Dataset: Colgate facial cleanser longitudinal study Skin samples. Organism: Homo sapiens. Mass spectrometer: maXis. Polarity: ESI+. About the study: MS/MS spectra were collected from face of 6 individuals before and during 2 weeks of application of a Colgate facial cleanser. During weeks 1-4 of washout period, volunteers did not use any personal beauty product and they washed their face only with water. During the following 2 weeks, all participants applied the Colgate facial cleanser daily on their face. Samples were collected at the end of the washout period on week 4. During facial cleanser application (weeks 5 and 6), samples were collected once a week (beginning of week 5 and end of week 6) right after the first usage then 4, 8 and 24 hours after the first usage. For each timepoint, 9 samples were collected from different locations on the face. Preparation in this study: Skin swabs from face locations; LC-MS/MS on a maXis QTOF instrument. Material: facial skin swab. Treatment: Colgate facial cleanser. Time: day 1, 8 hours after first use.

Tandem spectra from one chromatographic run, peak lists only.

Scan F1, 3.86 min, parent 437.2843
{"peak_mz": [103.0651, 159.1201, 177.0488, 181.0992, 191.1023, 194.1176, 237.1608, 249.0933, 301.1490, 315.0862, 375.2359, 391.1996, 401.2595, 414.0758, 418.2325, 419.2832, 435.2433, 437.2890],
 "relInt": [32, 30, 41, 32, 31, 65, 30, 33, 31, 30, 35, 32, 31, 30, 37, 95, 163, 999]}

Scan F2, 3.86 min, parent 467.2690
{"peak_mz": [133.0884, 155.0763, 175.1472, 199.1255, 251.1234, 267.1648, 275.2122, 276.2094, 291.1683, 381.1911, 391.2018, 394.1592, 407.2448, 421.2632, 449.2693, 465.1943, 465.2526, 467.2677],
 "relInt": [54, 53, 57, 94, 151, 64, 65, 65, 76, 54, 52, 52, 70, 51, 60, 75, 342, 999]}

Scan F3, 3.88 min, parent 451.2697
{"peak_mz": [89.0599, 121.0492, 125.1013, 131.0869, 221.1487, 225.1056, 231.1117, 231.1304, 251.1561, 254.0974, 267.1501, 293.1677, 297.1009, 333.1136, 335.1859, 431.2554, 449.2557, 451.2667],
 "relInt": [100, 155, 170, 94, 91, 124, 119, 139, 402, 92, 150, 123, 105, 92, 93, 92, 932, 999]}

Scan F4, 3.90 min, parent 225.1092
{"peak_mz": [80.8898, 97.9618, 99.0401, 111.0809, 135.0467, 153.0904, 161.1321, 198.1383, 207.2099, 221.0804, 225.1121],
 "relInt": [47, 32, 76, 84, 101, 77, 114, 89, 52, 79, 999]}

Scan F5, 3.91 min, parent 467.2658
{"peak_mz": [113.0751, 139.0527, 209.1154, 231.0564, 251.1234, 251.1590, 251.2012, 252.1297, 268.1729, 283.1504, 293.2174, 349.2012, 399.2477, 411.2648, 431.2767, 447.2446, 448.2542, 465.2559],
 "relInt": [240, 351, 231, 354, 370, 395, 234, 304, 310, 342, 322, 278, 291, 237, 392, 351, 348, 999]}

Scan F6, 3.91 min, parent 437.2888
{"peak_mz": [103.0356, 133.0793, 161.0796, 183.1091, 188.1210, 209.0908, 209.1573, 217.1421, 237.1126, 276.1342, 335.1876, 417.2531, 418.2464, 419.2591, 419.2921, 423.2315, 435.2648, 437.2850],
 "relInt": [31, 53, 31, 36, 32, 31, 43, 34, 35, 32, 34, 35, 36, 36, 35, 36, 212, 999]}

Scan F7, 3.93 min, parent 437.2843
{"peak_mz": [121.0468, 144.1164, 207.0862, 209.1186, 219.0732, 273.1494, 296.1448, 332.0634, 335.1779, 337.1803, 365.2044, 417.2563, 418.2722, 419.2319, 419.2926, 422.2357, 435.2598, 437.2778],
 "relInt": [116, 113, 102, 105, 103, 134, 102, 107, 153, 110, 99, 167, 137, 128, 199, 103, 687, 999]}

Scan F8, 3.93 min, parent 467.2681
{"peak_mz": [80.0568, 107.0471, 165.1163, 173.0836, 176.0693, 177.1120, 180.0840, 205.1311, 266.1537, 283.1718, 309.1585, 407.2258, 411.2663, 447.2522, 449.2605, 451.2792, 465.2586, 467.2710],
 "relInt": [165, 182, 140, 149, 140, 196, 138, 147, 182, 147, 378, 227, 198, 138, 233, 171, 894, 999]}

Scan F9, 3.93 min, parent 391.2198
{"peak_mz": [93.0650, 143.0999, 158.0941, 163.0769, 189.1136, 213.1057, 227.1430, 231.1294, 245.1311, 246.1418, 357.2056, 371.1415, 373.2109, 373.2561, 374.2444, 375.2076, 375.2414, 389.1929],
 "relInt": [180, 191, 191, 198, 209, 281, 214, 194, 223, 187, 202, 205, 999, 283, 261, 245, 207, 531]}

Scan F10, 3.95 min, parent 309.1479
{"peak_mz": [83.0456, 95.0517, 99.0459, 111.0802, 133.0631, 162.0554, 162.1372, 165.0918, 186.0585, 193.1224, 205.1339, 224.1317, 235.0737, 275.1975, 279.1079, 293.2093, 307.0872, 307.1845],
 "relInt": [580, 470, 574, 999, 451, 445, 451, 503, 477, 425, 561, 438, 683, 554, 438, 451, 496, 477]}

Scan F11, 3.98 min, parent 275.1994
{"peak_mz": [97.0689, 99.0827, 107.0638, 123.1197, 127.0737, 133.0994, 171.1060, 187.1481, 199.1716, 203.0922, 223.0686, 239.1694, 241.2027, 257.1542, 257.2007, 273.1614, 273.1797, 275.1971],
 "relInt": [124, 101, 83, 135, 92, 211, 126, 166, 92, 105, 110, 92, 105, 88, 106, 88, 92, 999]}

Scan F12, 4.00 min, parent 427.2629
{"peak_mz": [99.0455, 111.0876, 143.0953, 153.1029, 161.1401, 167.0696, 168.1464, 181.1230, 211.1354, 223.1298, 271.2041, 291.2154, 327.1903, 391.2270, 413.2484, 425.0883, 425.2558, 427.2665],
 "relInt": [169, 111, 114, 110, 149, 195, 110, 117, 137, 155, 122, 111, 173, 176, 111, 155, 202, 999]}

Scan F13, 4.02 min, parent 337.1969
{"peak_mz": [93.0743, 98.9807, 112.0867, 133.0663, 149.0904, 162.0641, 235.1532, 245.1219, 253.1495, 264.0837, 275.2107, 291.1999, 297.1082, 319.1974, 320.2402, 335.1540, 335.2151, 337.1953],
 "relInt": [67, 73, 65, 69, 64, 64, 58, 70, 65, 65, 58, 102, 56, 97, 54, 56, 97, 999]}

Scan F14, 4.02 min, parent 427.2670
{"peak_mz": [76.0434, 97.0656, 109.0640, 118.0871, 123.0757, 125.0609, 127.0785, 133.0760, 145.0843, 183.0759, 184.1079, 211.0880, 261.1075, 324.1434, 411.2348, 417.0859, 425.2413, 427.2646],
 "relInt": [200, 206, 203, 200, 254, 285, 237, 198, 192, 198, 251, 234, 215, 240, 223, 234, 336, 999]}

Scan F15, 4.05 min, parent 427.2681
{"peak_mz": [81.0721, 85.0337, 101.0592, 107.0866, 109.0633, 133.0959, 141.0874, 163.0701, 175.1362, 182.0891, 207.1347, 301.0572, 333.2042, 391.2458, 393.2223, 409.2206, 425.2438, 427.2719],
 "relInt": [414, 374, 511, 449, 673, 370, 357, 400, 647, 392, 497, 357, 357, 370, 471, 379, 876, 999]}

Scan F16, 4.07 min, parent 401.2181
{"peak_mz": [99.0454, 125.0948, 171.1122, 175.0876, 189.1116, 192.0975, 195.1253, 200.9835, 221.1290, 227.1224, 270.2224, 275.2342, 293.2205, 295.1964, 367.2175, 368.0983, 399.1340, 401.2157],
 "relInt": [137, 324, 165, 181, 135, 157, 148, 139, 137, 190, 135, 137, 177, 137, 205, 134, 278, 999]}

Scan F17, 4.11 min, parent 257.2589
{"peak_mz": [105.0400, 117.0812, 163.0694, 163.0972, 164.0879, 173.1499, 177.0784, 179.1429, 212.1428, 212.1950, 212.2438, 215.0153, 217.1580, 220.2419, 239.1053, 239.1400, 240.1277, 240.1521],
 "relInt": [71, 193, 457, 175, 81, 61, 68, 76, 66, 999, 261, 119, 60, 77, 133, 76, 64, 65]}

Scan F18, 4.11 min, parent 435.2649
{"peak_mz": [81.0711, 91.0518, 119.0821, 199.1281, 201.1317, 207.0896, 219.1061, 245.1378, 259.1919, 309.1783, 335.2013, 346.2744, 359.1492, 401.2205, 402.2322, 417.2266, 433.2445, 433.3003],
 "relInt": [448, 427, 394, 416, 621, 432, 443, 562, 459, 567, 465, 405, 465, 583, 454, 540, 999, 513]}

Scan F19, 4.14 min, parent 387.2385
{"peak_mz": [93.0671, 127.0468, 137.1384, 153.0505, 159.0735, 162.0612, 189.1116, 191.0675, 195.1352, 237.0888, 237.1796, 240.0796, 259.1232, 283.1527, 356.1163, 369.1270, 369.2215, 385.1980],
 "relInt": [433, 598, 458, 535, 465, 617, 999, 516, 471, 439, 471, 541, 547, 700, 617, 522, 828, 917]}

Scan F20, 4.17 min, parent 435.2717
{"peak_mz": [95.0462, 133.0887, 183.1036, 189.1199, 208.0744, 211.1474, 217.1675, 235.0930, 249.1157, 261.1525, 262.1149, 291.1935, 309.1035, 345.1403, 416.1555, 417.2574, 433.2577, 435.2730],
 "relInt": [46, 45, 44, 51, 43, 39, 41, 67, 37, 38, 43, 50, 39, 41, 46, 140, 184, 999]}

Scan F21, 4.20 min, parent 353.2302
{"peak_mz": [83.0464, 164.1176, 177.1074, 179.1065, 191.1012, 195.1466, 223.1329, 224.0015, 269.0885, 270.1878, 292.2353, 299.2014, 303.1866, 315.2254, 333.2025, 335.2221, 335.2675, 351.2224],
 "relInt": [165, 165, 249, 223, 214, 171, 223, 162, 226, 159, 223, 185, 266, 185, 214, 295, 243, 999]}

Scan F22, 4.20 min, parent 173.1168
{"peak_mz": [99.0680, 109.0972, 115.0516, 128.0152, 145.1008, 155.0600, 159.1102],
 "relInt": [137, 999, 779, 357, 421, 440, 293]}

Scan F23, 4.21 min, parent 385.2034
{"peak_mz": [99.0432, 109.0645, 167.0761, 179.0756, 189.1363, 197.0935, 207.0673, 239.0405, 257.1685, 265.1646, 267.1075, 294.2125, 321.1998, 339.1779, 351.2272, 367.1282, 383.2061, 385.2050],
 "relInt": [145, 119, 114, 124, 123, 135, 138, 124, 166, 116, 113, 140, 108, 114, 158, 136, 119, 999]}

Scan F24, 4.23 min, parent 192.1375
{"peak_mz": [91.0555, 119.0467, 119.0714, 133.0657, 133.0992, 135.1175, 161.0626, 175.1400, 185.0425, 192.1399],
 "relInt": [139, 162, 38, 114, 131, 99, 120, 72, 30, 999]}

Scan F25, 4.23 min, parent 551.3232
{"peak_mz": [102.0638, 139.1118, 145.0997, 177.1096, 181.0480, 251.1168, 255.1729, 309.1429, 336.1911, 346.2233, 351.2108, 373.2323, 379.1847, 435.2329, 535.3121, 549.2969, 549.3648, 551.3207],
 "relInt": [118, 132, 216, 307, 117, 126, 126, 121, 149, 120, 167, 141, 173, 200, 132, 723, 184, 999]}

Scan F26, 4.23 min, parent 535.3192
{"peak_mz": [89.0583, 161.0574, 165.0909, 167.0688, 175.1147, 193.1199, 229.1620, 251.1224, 296.1106, 331.1513, 337.1602, 355.1238, 420.2637, 517.3181, 532.3379, 533.2762, 533.3046, 535.3264],
 "relInt": [95, 97, 87, 129, 110, 73, 73, 88, 92, 75, 82, 73, 75, 131, 76, 198, 343, 999]}

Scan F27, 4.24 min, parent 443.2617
{"peak_mz": [105.0744, 113.0927, 143.1069, 145.1192, 155.1069, 167.0994, 181.1215, 193.1180, 207.1449, 211.1286, 223.1242, 240.0949, 249.1515, 271.1614, 407.2501, 409.2667, 425.2012, 427.2780],
 "relInt": [338, 382, 999, 348, 401, 338, 353, 343, 401, 715, 441, 362, 377, 421, 632, 367, 387, 348]}

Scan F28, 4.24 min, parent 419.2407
{"peak_mz": [107.0862, 167.0652, 168.0402, 181.0571, 181.0820, 193.0888, 215.1385, 239.1338, 261.1487, 263.2160, 269.0776, 307.0945, 340.0925, 387.2998, 417.1549, 417.1972, 417.2311, 419.2377],
 "relInt": [165, 231, 252, 165, 221, 224, 170, 201, 170, 183, 198, 196, 175, 165, 328, 272, 206, 999]}

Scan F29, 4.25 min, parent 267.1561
{"peak_mz": [97.0970, 128.0361, 137.1300, 203.1451, 209.1883, 244.0572, 265.1297, 267.1555],
 "relInt": [117, 113, 105, 100, 54, 137, 88, 999]}

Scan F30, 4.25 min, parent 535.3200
{"peak_mz": [143.1109, 151.0759, 157.1096, 167.0681, 183.0643, 207.0966, 223.0876, 301.1808, 323.1528, 351.2622, 419.2373, 517.2959, 517.3344, 518.3199, 519.3392, 533.1793, 533.2745, 533.3158],
 "relInt": [171, 180, 205, 196, 205, 175, 247, 228, 210, 178, 171, 263, 205, 180, 198, 194, 254, 999]}

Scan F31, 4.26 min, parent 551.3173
{"peak_mz": [91.0514, 97.0679, 115.0737, 115.9598, 137.0603, 162.0738, 184.0697, 211.1019, 225.0770, 225.1106, 243.1039, 251.1297, 325.1005, 338.2137, 548.2800, 549.3023, 549.3650, 551.3157],
 "relInt": [101, 107, 101, 139, 106, 115, 482, 102, 115, 130, 106, 119, 126, 119, 115, 759, 166, 999]}

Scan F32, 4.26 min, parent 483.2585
{"peak_mz": [95.0498, 131.0842, 133.0998, 137.0527, 143.1017, 165.1240, 167.0687, 227.1306, 257.1609, 259.1868, 265.1914, 267.1161, 385.2434, 463.2167, 465.2734, 466.2756, 469.3007, 481.2534],
 "relInt": [278, 367, 274, 286, 536, 999, 322, 286, 310, 270, 286, 338, 282, 354, 298, 350, 298, 774]}

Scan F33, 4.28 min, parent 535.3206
{"peak_mz": [165.0903, 176.0439, 181.0532, 191.0655, 201.0888, 217.1023, 224.0925, 227.1358, 245.1554, 265.1821, 285.1826, 330.2104, 458.1907, 519.3016, 533.2524, 533.2858, 533.3253, 535.3198],
 "relInt": [170, 107, 200, 122, 105, 119, 105, 113, 122, 120, 113, 126, 111, 107, 250, 397, 296, 999]}

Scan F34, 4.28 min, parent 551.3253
{"peak_mz": [118.0876, 185.0770, 191.1010, 193.0854, 208.1277, 241.1615, 315.1982, 333.1561, 337.1015, 337.1897, 393.1776, 393.2170, 433.2386, 435.2345, 526.9956, 535.3262, 549.2982, 549.3432],
 "relInt": [232, 256, 270, 353, 229, 243, 221, 427, 281, 267, 275, 224, 243, 262, 243, 259, 999, 410]}

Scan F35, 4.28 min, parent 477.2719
{"peak_mz": [107.0520, 111.0441, 113.0621, 121.0623, 125.0987, 127.0735, 161.0935, 161.1218, 165.0524, 221.0544, 261.1067, 349.2812, 403.2361, 443.2630, 459.2870, 475.2262, 475.2680, 475.3227],
 "relInt": [208, 221, 240, 200, 248, 251, 308, 208, 302, 200, 654, 200, 200, 273, 224, 338, 999, 346]}

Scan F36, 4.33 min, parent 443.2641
{"peak_mz": [133.0869, 157.1027, 183.1364, 198.1924, 209.1213, 213.0950, 218.1330, 241.1444, 283.1630, 290.0988, 291.1309, 309.1272, 324.1545, 328.2174, 353.1468, 371.2703, 409.2646, 427.2220],
 "relInt": [594, 489, 524, 496, 566, 454, 517, 517, 461, 692, 524, 503, 517, 580, 503, 482, 999, 517]}

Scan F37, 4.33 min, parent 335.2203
{"peak_mz": [101.0610, 121.1016, 147.1155, 155.0412, 167.0679, 178.0852, 179.0993, 179.1766, 233.1471, 235.0064, 245.0407, 266.0548, 279.2216, 291.1646, 293.1179, 319.2039, 333.2132, 335.2168],
 "relInt": [169, 142, 181, 132, 349, 166, 132, 176, 127, 156, 159, 159, 142, 127, 134, 137, 259, 999]}

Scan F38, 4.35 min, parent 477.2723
{"peak_mz": [107.0885, 125.1006, 128.1176, 163.0779, 195.1086, 205.0979, 207.0513, 225.1422, 233.1095, 239.1293, 293.1773, 443.2528, 443.2867, 459.2180, 459.2529, 461.3330, 475.2589, 475.3117],
 "relInt": [148, 130, 128, 119, 117, 135, 119, 148, 212, 138, 181, 141, 124, 152, 245, 125, 999, 170]}

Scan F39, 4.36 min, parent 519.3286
{"peak_mz": [95.0511, 109.0255, 135.0417, 178.9587, 181.0471, 203.1381, 213.1536, 234.1147, 245.1352, 328.2086, 365.2034, 373.1962, 384.1967, 421.2327, 461.2853, 499.3038, 503.2997, 517.3122],
 "relInt": [434, 440, 440, 440, 694, 434, 491, 418, 434, 440, 457, 705, 451, 463, 491, 801, 547, 999]}

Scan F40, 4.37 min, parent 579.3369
{"peak_mz": [133.0788, 147.0597, 158.0768, 169.0416, 171.1055, 175.1080, 177.1106, 213.1497, 265.1400, 287.1940, 307.1365, 338.1014, 492.2845, 503.2944, 545.3203, 559.3216, 561.3337, 577.3190],
 "relInt": [276, 234, 276, 255, 350, 305, 566, 246, 225, 237, 341, 270, 231, 237, 255, 273, 255, 999]}

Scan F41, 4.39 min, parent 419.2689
{"peak_mz": [127.1480, 151.0470, 185.1272, 189.1315, 191.0733, 192.0496, 217.1102, 217.1426, 223.0540, 241.1520, 259.1549, 263.0882, 277.1894, 314.2719, 352.1282, 401.2540, 417.2141, 417.2705],
 "relInt": [618, 465, 495, 326, 371, 326, 321, 445, 386, 346, 396, 391, 326, 999, 376, 613, 712, 593]}

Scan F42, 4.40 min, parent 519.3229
{"peak_mz": [81.0345, 139.0462, 183.1016, 229.1553, 253.1498, 257.1852, 269.1434, 297.0152, 329.1536, 333.1637, 340.9249, 374.2407, 419.2581, 423.2906, 500.3083, 517.2684, 517.3224, 519.3260],
 "relInt": [139, 126, 160, 164, 137, 124, 124, 139, 124, 135, 135, 126, 173, 150, 152, 463, 578, 999]}

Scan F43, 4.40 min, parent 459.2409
{"peak_mz": [99.0462, 121.0988, 137.0567, 171.1195, 205.0836, 211.1379, 273.1727, 303.1776, 312.1404, 337.2625, 356.1168, 411.2138, 423.1401, 425.2436, 425.3145, 442.2960, 448.7349, 457.2111],
 "relInt": [570, 718, 537, 570, 636, 561, 512, 479, 594, 586, 627, 471, 586, 999, 644, 479, 537, 636]}

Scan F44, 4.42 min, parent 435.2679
{"peak_mz": [85.0614, 118.0445, 167.1454, 175.1101, 177.0550, 209.0820, 233.1584, 259.1169, 259.1413, 291.1622, 317.1707, 318.1722, 399.2509, 417.2614, 419.2421, 419.2876, 433.1503, 433.2620],
 "relInt": [169, 198, 179, 177, 351, 230, 184, 213, 179, 184, 440, 206, 179, 237, 249, 244, 208, 999]}

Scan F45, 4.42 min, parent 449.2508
{"peak_mz": [101.0588, 119.0843, 172.1247, 179.0513, 193.0826, 267.1521, 299.1261, 335.1756, 349.1920, 351.2172, 391.2500, 428.2428, 429.2625, 433.2684, 447.2299, 447.2684, 447.3214, 449.2458],
 "relInt": [148, 142, 153, 153, 133, 144, 190, 177, 134, 187, 162, 185, 170, 224, 541, 325, 164, 999]}

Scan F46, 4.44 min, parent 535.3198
{"peak_mz": [134.0854, 135.0799, 149.0602, 164.0453, 165.0853, 170.1046, 251.1158, 266.1732, 293.1739, 394.2606, 403.2548, 424.2328, 489.2248, 515.3070, 517.3239, 519.2889, 532.3057, 533.2943],
 "relInt": [232, 199, 176, 237, 223, 187, 218, 199, 199, 218, 204, 183, 232, 183, 244, 185, 178, 999]}

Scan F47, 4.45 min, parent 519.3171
{"peak_mz": [103.0529, 127.0739, 135.0377, 184.0696, 229.1756, 243.0441, 245.1805, 258.1555, 276.1455, 348.1291, 351.2684, 500.2657, 503.3435, 516.2822, 517.2189, 517.2764, 517.3163, 519.3176],
 "relInt": [156, 166, 118, 146, 137, 148, 143, 137, 145, 125, 133, 125, 179, 145, 201, 179, 332, 999]}

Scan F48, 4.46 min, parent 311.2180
{"peak_mz": [91.0559, 99.0486, 111.0433, 111.0762, 114.0592, 129.0901, 158.0921, 177.0885, 187.1153, 195.1295, 201.1251, 228.1377, 235.1647, 257.1816, 258.2048, 271.2610, 275.1568, 293.2173],
 "relInt": [254, 269, 266, 321, 243, 210, 229, 284, 247, 442, 232, 276, 262, 273, 229, 247, 225, 999]}

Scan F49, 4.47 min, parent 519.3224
{"peak_mz": [89.0600, 100.1120, 118.0864, 121.1079, 163.0755, 163.1201, 203.0226, 220.1350, 280.0843, 418.2337, 459.2516, 482.3651, 499.2834, 503.3209, 517.2451, 517.2856, 517.3203, 519.3182],
 "relInt": [226, 218, 181, 208, 208, 189, 218, 187, 195, 189, 221, 189, 239, 294, 360, 421, 434, 999]}

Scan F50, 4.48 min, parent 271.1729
{"peak_mz": [92.0555, 93.0733, 107.0842, 112.0830, 122.0995, 123.0126, 127.0728, 137.0959, 162.0395, 175.1467, 189.1658, 190.1709, 207.1808, 211.1615, 253.1620, 254.1786, 255.1571, 271.1720],
 "relInt": [95, 100, 73, 94, 98, 77, 76, 94, 86, 86, 229, 142, 91, 83, 87, 111, 111, 999]}

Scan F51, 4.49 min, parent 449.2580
{"peak_mz": [109.0906, 134.0993, 157.0770, 211.1113, 237.1467, 249.1745, 259.1613, 291.1585, 350.2035, 351.2102, 373.2401, 429.2657, 431.2513, 432.2827, 447.2078, 447.2348, 447.2794, 449.2605],
 "relInt": [83, 97, 108, 87, 79, 95, 83, 98, 93, 91, 79, 91, 142, 112, 114, 128, 116, 999]}

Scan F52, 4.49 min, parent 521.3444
{"peak_mz": [101.0495, 143.1053, 145.1023, 151.0704, 193.1287, 194.0596, 203.1187, 207.0865, 227.1335, 251.1679, 323.2153, 351.2239, 360.1436, 375.2636, 460.2980, 487.3557, 519.2792, 519.3308],
 "relInt": [185, 169, 149, 167, 269, 167, 155, 149, 206, 308, 149, 149, 163, 147, 171, 157, 999, 907]}

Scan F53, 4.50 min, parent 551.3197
{"peak_mz": [101.0555, 153.0909, 177.0801, 184.0625, 193.1268, 232.1432, 265.1578, 283.1630, 290.2270, 293.1559, 311.1468, 311.1879, 382.2787, 435.2446, 481.2527, 549.3140, 549.3495, 549.3902],
 "relInt": [514, 377, 279, 271, 351, 264, 337, 268, 463, 293, 358, 398, 351, 297, 282, 952, 999, 442]}

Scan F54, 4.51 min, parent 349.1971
{"peak_mz": [143.0852, 147.1127, 154.0845, 159.0774, 173.1037, 182.1195, 189.1226, 191.1368, 219.0860, 234.1539, 249.2147, 273.1657, 284.1129, 295.2086, 313.2475, 347.1807, 347.2176, 349.1961],
 "relInt": [104, 137, 92, 137, 156, 99, 95, 99, 201, 139, 92, 123, 111, 106, 116, 179, 303, 999]}

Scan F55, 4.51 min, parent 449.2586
{"peak_mz": [125.0978, 183.0988, 215.1800, 227.1150, 241.1428, 245.1408, 246.1321, 259.1520, 260.1591, 293.2062, 309.1624, 317.1920, 411.2282, 429.2458, 430.2613, 447.2498, 447.2881, 449.2543],
 "relInt": [153, 95, 100, 157, 292, 290, 105, 277, 94, 108, 114, 97, 239, 313, 217, 198, 104, 999]}

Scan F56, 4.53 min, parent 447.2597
{"peak_mz": [104.0763, 111.0793, 132.1093, 139.0481, 165.1192, 205.0784, 241.1476, 245.1435, 246.1367, 285.0800, 317.1762, 367.2437, 403.1565, 411.2513, 429.2418, 429.2747, 445.2396, 447.2618],
 "relInt": [410, 339, 330, 370, 339, 357, 428, 928, 392, 357, 366, 433, 330, 388, 799, 455, 477, 999]}

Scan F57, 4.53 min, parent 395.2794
{"peak_mz": [125.0952, 137.0992, 149.0947, 165.1195, 176.1227, 177.0479, 195.1207, 209.1524, 244.2315, 259.1499, 293.2024, 313.2251, 324.2328, 359.2537, 360.2580, 377.2707, 393.2351, 395.2736],
 "relInt": [315, 351, 364, 292, 347, 329, 306, 351, 315, 297, 292, 297, 324, 558, 419, 441, 648, 999]}

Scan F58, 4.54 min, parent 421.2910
{"peak_mz": [149.1025, 160.0838, 163.1088, 175.1418, 182.1210, 211.0881, 239.1575, 249.1562, 262.1126, 270.0956, 277.1714, 289.1888, 359.2175, 367.2515, 403.2947, 419.1938, 419.2585, 421.2908],
 "relInt": [39, 43, 38, 43, 48, 39, 47, 43, 41, 39, 39, 46, 42, 47, 44, 39, 230, 999]}

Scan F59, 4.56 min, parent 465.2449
{"peak_mz": [151.1139, 165.0887, 170.0937, 172.1265, 183.1151, 191.1009, 196.1296, 232.1142, 249.1070, 251.1198, 286.2303, 297.2392, 301.0955, 427.2673, 449.2050, 463.2357, 463.2994, 465.2431],
 "relInt": [134, 160, 149, 132, 198, 147, 156, 134, 222, 132, 123, 147, 141, 145, 136, 305, 424, 999]}

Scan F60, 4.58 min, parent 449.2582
{"peak_mz": [121.0453, 149.0597, 184.0766, 191.1036, 241.1499, 245.1423, 249.1582, 260.1597, 327.1341, 333.2098, 349.1796, 411.2544, 412.1647, 429.2558, 430.2581, 434.2663, 447.2401, 449.2520],
 "relInt": [118, 125, 161, 140, 229, 123, 128, 133, 146, 132, 267, 117, 115, 337, 393, 133, 514, 999]}

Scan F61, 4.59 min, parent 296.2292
{"peak_mz": [111.0827, 137.0663, 138.1335, 165.0660, 165.1711, 189.1638, 198.0540, 199.1730, 211.0736, 212.0795, 220.0893, 223.0462, 237.1147, 237.2123, 249.1421, 257.2444, 277.1800, 279.2230],
 "relInt": [148, 169, 181, 242, 226, 190, 162, 160, 999, 491, 181, 167, 150, 179, 230, 555, 355, 172]}

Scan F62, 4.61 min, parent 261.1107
{"peak_mz": [143.1048, 181.0481, 197.1954, 198.1783, 201.1613, 207.1026, 222.1546, 227.1743, 237.0585, 237.1160, 239.1610, 243.2277, 250.0915, 257.1072, 261.1119],
 "relInt": [124, 107, 111, 95, 129, 80, 115, 80, 182, 160, 146, 31, 75, 84, 999]}

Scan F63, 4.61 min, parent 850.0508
{"peak_mz": [147.0785, 167.0921, 167.1589, 194.0073, 240.2323, 241.2319, 262.2081, 295.1669, 307.2757, 323.2027, 343.2957, 344.3007, 365.2731, 366.2792, 367.2999, 614.3651, 807.9886, 850.0543],
 "relInt": [48, 51, 51, 49, 999, 180, 56, 44, 48, 44, 906, 126, 490, 205, 42, 51, 232, 191]}

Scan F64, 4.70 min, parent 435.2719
{"peak_mz": [105.0707, 111.0393, 117.0857, 119.0827, 124.0867, 151.1192, 175.1121, 187.1469, 193.1226, 208.9503, 227.1133, 227.1761, 229.1396, 249.1107, 319.1662, 393.1597, 415.3010, 433.2496],
 "relInt": [481, 290, 269, 419, 323, 269, 348, 394, 373, 290, 332, 290, 282, 294, 290, 448, 294, 999]}

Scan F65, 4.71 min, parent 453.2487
{"peak_mz": [87.0399, 128.0714, 163.1142, 171.1079, 184.0634, 185.1358, 193.1201, 242.1790, 259.1751, 268.1678, 279.1976, 282.1359, 333.1428, 433.2550, 437.2997, 451.1918, 451.2639, 453.2438],
 "relInt": [132, 262, 140, 237, 128, 161, 222, 130, 136, 155, 140, 169, 173, 173, 138, 187, 999, 764]}

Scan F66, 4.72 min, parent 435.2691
{"peak_mz": [81.0599, 109.1054, 127.0622, 135.0898, 139.1065, 159.1174, 209.1561, 221.1501, 226.1174, 245.1476, 269.1072, 284.1811, 333.1898, 335.1726, 365.2160, 418.1806, 419.2548, 433.2601],
 "relInt": [135, 151, 164, 139, 178, 126, 158, 203, 126, 284, 160, 143, 191, 172, 137, 135, 126, 999]}

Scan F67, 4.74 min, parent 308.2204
{"peak_mz": [95.0836, 97.0647, 99.0521, 135.0882, 143.1033, 161.1351, 167.1177, 183.1075, 193.0859, 193.1171, 194.1271, 223.1353, 227.1321, 241.0617, 252.1381, 279.1439, 291.2002, 308.2247],
 "relInt": [48, 51, 59, 60, 43, 76, 42, 54, 55, 36, 38, 56, 48, 42, 59, 40, 115, 999]}

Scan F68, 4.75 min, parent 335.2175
{"peak_mz": [100.0861, 151.1430, 189.1177, 190.1030, 193.0871, 197.1232, 217.0802, 223.0800, 236.1130, 265.1331, 273.2666, 275.1676, 313.1377, 317.1992, 317.2187, 318.2461, 329.1871, 333.1965],
 "relInt": [500, 645, 472, 745, 745, 600, 463, 472, 463, 490, 581, 890, 563, 845, 999, 518, 545, 862]}

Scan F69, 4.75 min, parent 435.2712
{"peak_mz": [97.1067, 133.1075, 167.1016, 189.1230, 227.1250, 235.1388, 237.1452, 245.1341, 246.1367, 379.2186, 415.2322, 417.2574, 418.2591, 420.2589, 433.2099, 433.2497, 433.2956, 435.2661],
 "relInt": [141, 179, 164, 141, 257, 170, 147, 318, 226, 201, 226, 326, 208, 150, 185, 675, 187, 999]}

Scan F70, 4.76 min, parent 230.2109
{"peak_mz": [76.0746, 95.0795, 99.0489, 127.1449, 149.0833, 150.0607, 153.0879, 153.1372, 156.1461, 159.1398, 193.1219, 211.1343, 212.1979, 213.1801, 213.2064, 230.2088],
 "relInt": [128, 12, 11, 8, 9, 7, 5, 13, 6, 7, 18, 8, 136, 38, 14, 999]}

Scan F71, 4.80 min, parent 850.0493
{"peak_mz": [153.0951, 204.0693, 232.0849, 241.1658, 319.9319, 360.9238, 431.8348, 543.9773, 563.9509, 583.9958, 675.9849, 807.7585, 807.9116, 808.0074, 808.9921, 809.0342, 809.9828, 848.4946],
 "relInt": [58, 49, 50, 49, 68, 57, 49, 57, 57, 74, 162, 60, 137, 999, 164, 158, 68, 57]}

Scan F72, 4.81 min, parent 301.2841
{"peak_mz": [240.2344, 241.2386],
 "relInt": [999, 179]}

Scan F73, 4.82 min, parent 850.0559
{"peak_mz": [205.0638, 227.9278, 236.9619, 289.9503, 299.9254, 359.9506, 375.1304, 394.2991, 508.1338, 563.9655, 564.9730, 583.9612, 675.9762, 695.9761, 696.0176, 808.0024, 809.0008, 850.0497],
 "relInt": [61, 57, 101, 58, 97, 72, 52, 50, 52, 95, 51, 63, 171, 56, 54, 999, 297, 412]}

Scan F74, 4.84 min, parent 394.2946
{"peak_mz": [104.0733, 137.1036, 149.1379, 184.0747, 193.0958, 197.1167, 203.1680, 221.1338, 241.1924, 248.1826, 277.2268, 293.2148, 295.2002, 333.1786, 349.2340, 375.2151, 377.1579, 394.3000],
 "relInt": [489, 91, 223, 84, 75, 91, 127, 71, 69, 79, 71, 114, 69, 72, 77, 115, 77, 999]}
